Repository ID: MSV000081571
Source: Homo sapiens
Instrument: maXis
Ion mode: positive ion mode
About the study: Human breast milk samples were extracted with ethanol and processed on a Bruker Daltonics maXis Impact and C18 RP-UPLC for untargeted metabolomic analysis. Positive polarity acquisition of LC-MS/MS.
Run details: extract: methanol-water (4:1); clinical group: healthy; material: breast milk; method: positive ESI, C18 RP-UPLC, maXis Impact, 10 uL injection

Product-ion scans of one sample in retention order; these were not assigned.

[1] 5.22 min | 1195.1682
183.148 54
211.142 58
226.119 100
268.129 76
286.138 48
323.171 39
327.163 29
371.227 30
381.214 47
399.224 56
436.257 68
511.290 39
598.314 25
624.370 38
1059.619 29
1060.594 40
1143.651 33
1144.654 24

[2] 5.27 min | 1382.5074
183.147 49
211.144 63
226.119 61
244.169 33
268.166 50
340.157 38
410.240 63
465.212 51
473.239 39
480.314 33
566.327 42
578.294 30
682.368 52
788.437 31
1284.693 35
1363.724 100
1364.729 78
1365.749 44

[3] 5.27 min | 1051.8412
115.089 14
155.116 18
169.135 21
183.149 30
197.129 17
198.126 23
203.121 41
211.143 38
226.119 100
226.155 19
323.172 28
354.176 17
427.232 15
436.256 32
453.247 15
511.286 17
598.302 16
624.374 23

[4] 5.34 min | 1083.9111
169.136 21
183.149 21
197.147 15
198.125 18
211.147 38
217.129 17
226.120 100
323.173 44
325.188 20
327.171 20
354.178 16
436.258 20
448.218 18
470.245 16
535.313 19
604.331 15
624.366 21
862.475 21

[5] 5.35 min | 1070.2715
169.133 19
183.149 50
198.123 40
211.143 36
217.132 18
226.119 100
226.154 22
227.123 19
268.167 18
323.171 33
327.164 21
339.205 22
354.180 32
436.256 45
453.247 35
511.289 23
598.303 20
624.366 22

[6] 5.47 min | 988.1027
101.072 18
183.151 73
197.129 22
198.125 20
211.144 63
226.119 100
227.123 28
323.173 31
325.187 25
354.177 46
408.264 31
436.263 30
453.246 25
507.222 37
598.299 29
625.369 21
640.381 19
640.880 26

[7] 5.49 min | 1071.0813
169.136 26
183.152 42
198.123 37
211.145 40
226.118 100
245.125 27
323.174 47
327.163 28
354.174 35
436.257 32
470.245 23
511.291 32
584.337 24
598.303 28
624.373 30
626.378 31
631.362 32
640.377 24

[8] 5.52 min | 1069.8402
110.074 17
115.085 30
183.149 47
197.128 35
200.138 17
205.119 15
211.145 39
226.118 100
323.169 20
327.172 22
342.188 21
354.177 17
436.254 26
448.236 20
511.283 16
552.308 21
624.372 15
887.483 20

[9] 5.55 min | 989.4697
101.071 17
183.150 55
197.128 21
198.125 31
211.145 24
212.150 19
226.119 100
226.156 20
228.133 19
243.143 25
281.172 18
323.177 20
354.183 34
436.252 27
507.231 19
598.298 20
624.370 21
640.880 27

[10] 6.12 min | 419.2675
211.101 12
229.111 19
247.122 56
248.128 3
265.132 100
266.135 10
283.143 11

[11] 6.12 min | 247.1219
98.974 7
102.943 8
134.107 9
150.965 7
167.024 8
190.010 8
211.069 10
211.101 33
217.071 8
225.033 9
229.074 8
229.113 36
247.121 100

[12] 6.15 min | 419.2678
179.005 2
189.040 2
211.100 23
215.028 2
229.110 19
247.050 2
247.122 59
247.303 2
248.124 9
249.123 3
265.133 100
266.136 14
267.148 2
283.141 17
312.852 2
321.126 3
333.251 2
358.215 2

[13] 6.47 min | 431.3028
121.037 8
130.999 31
149.017 11
167.020 37
185.034 13
203.115 23
223.050 89
239.137 16
257.144 21
257.206 20
275.153 100
276.156 11
293.163 46
294.187 13
294.698 13
331.178 51
349.189 50
350.189 12

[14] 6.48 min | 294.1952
73.005 5
98.977 6
102.997 5
112.029 7
112.990 9
131.003 29
131.027 6
142.174 7
149.013 25
153.003 7
167.021 18
214.082 5
223.051 14
237.105 5
239.132 33
257.140 27
257.213 7
275.152 100

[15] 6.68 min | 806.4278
122.057 9
152.072 16
170.082 11
188.091 8
220.037 16
294.073 9
341.303 100
342.306 24
482.316 10
542.321 17
543.325 8
560.336 73
561.334 33
590.345 21
608.353 6
609.361 6
770.411 7
806.419 6

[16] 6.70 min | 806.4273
122.060 9
152.070 10
188.089 7
220.036 13
341.306 100
342.302 11
343.315 8
542.322 20
543.326 8
560.333 76
561.339 27
562.330 6
572.339 6
590.349 10
608.354 7
609.356 6
770.410 7
788.422 5

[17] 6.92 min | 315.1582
101.020 7
105.034 39
106.038 7
140.003 7
149.057 51
170.080 8
239.130 26
241.153 7
255.098 8
257.146 23
271.093 11
275.115 8
275.152 100
276.158 10
276.930 7
293.160 25
294.165 10
311.171 11

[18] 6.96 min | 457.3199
239.133 12
257.143 22
275.153 100
276.157 12
277.184 5
293.163 49
294.165 8
311.174 5

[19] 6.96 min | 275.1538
79.053 1
115.006 1
116.987 1
126.990 1
165.003 1
169.054 1
175.067 2
201.084 1
217.149 1
231.089 1
233.105 1
239.133 17
240.132 5
241.128 1
257.141 22
258.151 4
261.150 1
275.152 100

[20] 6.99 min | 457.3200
239.132 9
240.139 2
257.143 18
258.146 3
275.153 100
276.155 13
277.157 3
277.185 5
293.163 42
294.168 7
311.177 6

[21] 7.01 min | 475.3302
109.101 2
115.957 2
215.048 3
239.131 12
246.934 2
257.143 28
258.142 3
273.117 2
275.152 100
276.155 9
277.155 3
293.168 43
294.166 4
311.173 4
325.001 2
325.044 2
354.212 2
439.310 3

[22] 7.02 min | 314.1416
95.089 8
97.971 7
143.012 6
148.986 9
149.060 28
174.987 13
223.062 7
239.130 36
253.093 8
257.139 16
269.083 7
271.099 15
275.153 100
276.160 8
279.185 8
291.136 10
293.163 36
311.170 11

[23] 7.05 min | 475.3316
165.008 2
190.962 2
192.957 3
239.132 10
257.143 7
258.151 2
275.154 100
275.335 2
276.159 12
277.154 5
277.191 3
293.164 35
311.173 2
335.224 2
348.981 2
421.095 2
450.745 2

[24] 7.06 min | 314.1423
105.032 16
107.093 6
149.059 12
174.991 7
211.089 6
239.138 12
253.067 7
256.106 6
257.146 17
258.138 6
270.104 5
271.095 9
275.153 100
276.159 21
278.073 5
291.122 9
293.161 30
294.167 10

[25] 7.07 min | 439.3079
131.002 5
139.070 4
187.037 4
201.188 4
212.983 4
219.954 5
239.131 16
240.134 9
253.018 4
257.142 33
259.119 4
266.284 6
275.151 100
276.161 7
293.166 46
363.051 4
404.307 4
437.189 4

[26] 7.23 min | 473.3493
112.028 16
131.002 18
149.013 20
167.022 40
211.206 9
217.128 40
223.048 78
267.163 19
285.174 31
285.242 15
303.184 100
304.191 9
321.199 29
322.225 53
322.735 16
359.209 51
360.226 8
377.222 35

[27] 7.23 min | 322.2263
95.084 10
109.103 5
112.028 8
131.002 18
149.012 23
167.023 27
211.205 5
223.049 8
247.228 5
267.165 16
285.171 24
285.244 19
286.172 6
301.163 5
303.184 100
304.188 14
305.186 5
307.180 9

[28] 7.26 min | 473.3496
112.031 9
131.003 10
149.012 15
167.023 32
185.036 13
217.128 37
223.049 64
224.054 8
285.173 30
285.242 9
303.183 100
304.189 14
321.200 8
322.226 36
359.211 35
360.210 8
377.222 29
473.345 28

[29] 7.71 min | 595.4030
317.180 69
318.183 14
319.182 3
335.189 100
336.193 20
337.209 2
353.202 2

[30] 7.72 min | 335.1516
130.999 14
140.987 45
142.981 17
151.002 13
153.991 13
157.016 20
164.999 17
169.012 11
170.991 17
174.989 16
182.997 15
185.011 16
189.004 51
190.995 15
203.029 15
317.179 100
318.181 13
333.153 14

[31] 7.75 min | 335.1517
110.977 13
140.985 33
149.015 11
153.993 11
154.998 16
165.005 18
166.979 12
167.003 22
170.975 10
170.998 15
172.005 11
176.996 11
186.999 10
189.006 27
306.373 11
317.179 100
318.185 17
333.148 15

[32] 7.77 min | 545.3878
170.915 2
179.175 2
207.057 2
213.041 2
254.931 2
297.128 3
301.200 3
315.028 2
317.179 57
318.183 14
321.168 2
323.195 3
335.190 100
336.191 12
337.191 6
353.197 4

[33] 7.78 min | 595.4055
112.984 3
122.071 3
133.088 2
175.067 2
205.039 2
211.983 3
264.260 3
273.013 2
302.206 4
317.180 72
318.183 14
321.887 2
335.190 100
336.194 31
337.193 2
337.227 3
542.959 3
557.011 2

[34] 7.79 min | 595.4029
162.098 2
208.974 2
258.052 2
301.198 2
305.151 3
317.180 53
318.183 11
329.201 3
335.191 100
336.191 12
337.196 4
353.200 3
473.132 2

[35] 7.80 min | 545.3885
131.018 3
146.998 3
184.070 8
242.995 3
295.879 3
301.213 4
317.178 72
318.182 22
325.212 3
335.190 100
336.191 13
337.201 5
341.310 3
353.212 5
358.197 3
425.027 3
467.220 3
528.474 3

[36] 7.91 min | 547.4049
184.078 3
293.179 23
294.182 4
311.191 100
311.248 2
312.192 9
329.200 94
330.204 18
331.213 4
334.203 3
337.107 3

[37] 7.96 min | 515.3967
112.029 17
131.002 18
149.013 26
167.024 33
223.050 67
231.143 64
240.150 18
295.194 19
313.207 29
331.216 100
332.220 29
349.225 27
350.259 75
350.759 23
351.265 23
387.243 65
388.253 18
405.252 40

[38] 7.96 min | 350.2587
96.097 9
109.103 31
112.031 14
123.119 17
124.090 7
131.002 25
149.014 43
167.024 18
223.051 43
240.242 11
257.246 10
295.193 18
313.207 43
313.271 30
313.309 8
314.272 13
331.219 100
332.227 19

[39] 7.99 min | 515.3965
112.027 18
131.001 36
149.012 18
167.023 15
223.049 100
231.142 30
295.199 18
313.205 70
313.274 25
331.218 95
332.216 24
349.228 27
350.258 92
350.758 25
369.231 16
387.240 45
388.255 20
405.254 40

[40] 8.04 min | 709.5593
184.076 6
343.193 4
351.254 3
353.266 100
354.271 26
355.273 3
363.267 3
363.769 2
376.782 3
379.284 83
380.285 21
381.294 2

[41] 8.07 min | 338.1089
140.986 46
142.978 52
142.999 54
153.019 41
158.994 49
161.012 92
165.021 50
167.040 67
170.997 60
174.991 95
177.021 43
185.013 55
187.008 51
189.008 95
190.999 100
203.024 44
225.043 44
319.195 99

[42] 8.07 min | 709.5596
186.946 2
337.169 3
353.268 84
354.270 18
355.288 2
377.263 3
377.321 2
379.283 100
380.286 24
381.290 4

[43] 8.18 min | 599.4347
319.193 20
320.199 6
337.206 100
338.209 12
355.215 23
356.222 4

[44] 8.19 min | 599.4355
319.196 24
320.204 5
337.207 100
338.209 22
355.216 17
356.223 3

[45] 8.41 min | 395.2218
142.999 20
144.995 18
157.018 15
158.998 25
167.038 16
170.997 52
173.011 51
174.991 100
177.004 21
184.988 15
185.012 21
189.007 71
190.011 16
201.016 19
203.019 16
205.017 17
209.082 18
367.201 18

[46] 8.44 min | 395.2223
116.987 27
143.002 26
148.970 20
161.010 23
170.997 50
173.014 22
174.990 81
176.988 28
177.004 27
181.052 22
184.076 22
185.011 26
189.006 100
191.003 38
209.085 31
264.269 24
349.190 20
367.202 26

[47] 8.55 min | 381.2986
130.999 28
140.985 21
143.001 37
153.022 24
157.015 31
161.011 28
167.037 30
170.996 55
174.990 76
176.985 19
181.051 34
185.013 66
187.008 20
189.006 100
190.999 32
195.068 25
199.027 50
203.021 44

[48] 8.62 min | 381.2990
116.983 26
131.000 34
140.984 22
142.999 32
153.022 30
157.017 23
161.013 30
170.997 56
174.991 44
176.987 29
181.050 28
185.012 70
187.003 30
189.006 100
191.002 30
199.028 46
203.024 29
381.303 51

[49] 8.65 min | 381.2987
131.001 37
140.986 30
142.999 23
149.011 31
153.022 43
157.020 28
159.010 22
170.997 56
174.992 59
185.012 48
187.006 42
189.006 100
190.998 22
195.068 28
199.027 51
203.023 51
213.042 23
381.299 37

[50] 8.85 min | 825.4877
102.094 5
104.107 13
146.984 6
184.075 28
285.032 5
288.980 6
289.977 8
305.980 100
306.981 22
307.984 10
436.920 6
571.299 5
640.625 5
641.610 6
648.468 8
822.067 5
823.491 7
825.478 31

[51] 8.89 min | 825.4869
173.133 5
184.073 48
206.054 14
262.262 4
264.268 7
305.984 100
306.039 9
306.982 20
307.980 5
479.342 6
495.662 6
549.313 5
648.478 9
664.474 6
707.544 9
764.624 5
765.608 8
825.489 10

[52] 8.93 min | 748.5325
124.999 12
155.016 7
156.069 7
184.073 100
265.253 7
280.285 8
308.292 13
364.260 14
368.328 7
385.279 53
386.283 12
577.530 7
603.542 10
604.548 13
605.553 94
606.549 50
607.557 15
692.512 7

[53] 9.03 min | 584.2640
199.089 2
227.115 5
271.109 3
271.145 5
285.121 2
286.132 19
287.133 5
297.125 3
299.141 100
300.145 20
301.151 3
584.270 6

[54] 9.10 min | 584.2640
143.087 6
176.984 6
180.913 5
184.073 18
210.088 6
255.116 5
286.133 15
291.088 5
299.140 100
300.145 9
301.145 7
329.211 6
362.207 5
402.235 6
482.265 5
503.339 6
558.017 9
582.374 7

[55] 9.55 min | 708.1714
86.098 3
125.000 4
184.074 100
185.078 5
186.079 5
225.059 2
248.222 2
286.014 3
291.238 3
300.073 3
341.025 2
355.064 2
357.079 3
360.030 2
432.093 3
708.162 11

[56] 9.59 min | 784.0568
175.134 4
184.074 100
233.179 2
291.217 3
313.211 2
389.245 4
407.302 2
447.297 5
505.328 2
563.380 3
601.522 2
603.535 9
621.428 5
679.455 3
723.579 2
737.513 2

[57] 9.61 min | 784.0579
117.092 3
175.137 4
184.074 100
185.080 4
233.174 3
447.293 6
563.390 4
603.533 7
621.422 3
679.470 3
737.495 2

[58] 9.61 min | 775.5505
115.078 11
117.096 15
175.134 13
184.074 100
185.076 9
223.060 10
313.202 10
387.234 10
387.290 14
388.295 10
389.254 12
429.290 9
447.293 13
505.335 10
563.379 12
619.398 9
679.473 14
737.502 10

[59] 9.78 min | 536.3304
127.116 7
141.126 7
223.081 6
253.045 68
254.051 12
255.049 9
259.024 6
271.063 6
281.294 18
282.278 22
309.104 100
310.103 9
327.124 10
363.174 16
365.167 97
366.169 17
383.180 8
421.236 17

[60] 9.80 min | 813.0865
99.080 9
115.077 15
117.090 7
124.999 8
175.136 16
184.074 100
207.997 14
233.176 12
291.222 11
313.198 10
389.256 17
389.307 7
447.291 28
505.333 20
563.380 17
679.454 18
680.455 11
795.553 11
